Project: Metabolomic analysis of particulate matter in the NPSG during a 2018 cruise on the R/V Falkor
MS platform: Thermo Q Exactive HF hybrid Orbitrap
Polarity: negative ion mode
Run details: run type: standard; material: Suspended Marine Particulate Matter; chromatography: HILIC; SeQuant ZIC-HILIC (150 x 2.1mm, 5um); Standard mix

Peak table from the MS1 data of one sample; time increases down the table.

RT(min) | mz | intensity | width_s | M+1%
15.04 | 110.035 | 2.3e5 | 6 | -
15.04 | 97.040 | 1.5e5 | 17 | -
15.04 | 105.959 | 8.9e4 | 15 | -
15.07 | 96.959 | 3.6e5 | 18 | -
15.07 | 66.009 | 3.3e5 | 16 | -
15.07 | 99.019 | 1.6e5 | 15 | -
15.09 | 60.975 | 1.9e5 | 15 | -
15.09 | 61.010 | 1.7e5 | 16 | -
15.10 | 60.947 | 2.5e5 | 48 | -
15.13 | 84.008 | 1.4e5 | 18 | -
15.15 | 68.013 | 6.1e5 | 13 | -
15.15 | 60.870 | 5.3e5 | 14 | -
15.15 | 61.027 | 2.9e5 | 7 | -
15.15 | 138.066 | 1.9e5 | 18 | -
15.15 | 227.272 | 1.9e5 | 51 | -
15.15 | 213.073 | 1.4e5 | 7 | -
15.15 | 311.897 | 1.1e5 | 19 | -
15.15 | 166.054 | 1.1e5 | 8 | -
15.15 | 139.937 | 1.1e5 | 6 | -
15.16 | 60.979 | 1.9e5 | 25 | -
15.16 | 74.024 | 1.4e5 | 12 | -
15.16 | 312.398 | 1.1e5 | 5 | -
15.16 | 220.944 | 1.1e5 | 8 | -
15.16 | 156.942 | 8.8e4 | 21 | -
15.20 | 65.013 | 6.2e5 | 14 | -
15.20 | 92.024 | 5.7e5 | 14 | -
15.20 | 149.046 | 2.0e5 | 18 | -
15.20 | 152.046 | 1.5e5 | 14 | -
15.20 | 166.061 | 1.5e5 | 11 | -
15.23 | 186.933 | 8.5e4 | 5 | -
15.26 | 187.062 | 1.6e5 | 6 | -
15.26 | 146.024 | 1.3e5 | 20 | -
15.26 | 171.138 | 1.3e5 | 21 | -
15.26 | 201.077 | 1.2e5 | 16 | -
15.26 | 161.046 | 1.2e5 | 4 | -
15.26 | 111.936 | 1.1e5 | 14 | -
15.26 | 198.956 | 9.1e4 | 6 | -
15.29 | 253.924 | 9.6e4 | 6 | -
15.29 | 134.960 | 8.3e4 | 7 | -
15.30 | 127.039 | 1.2e5 | 57 | -
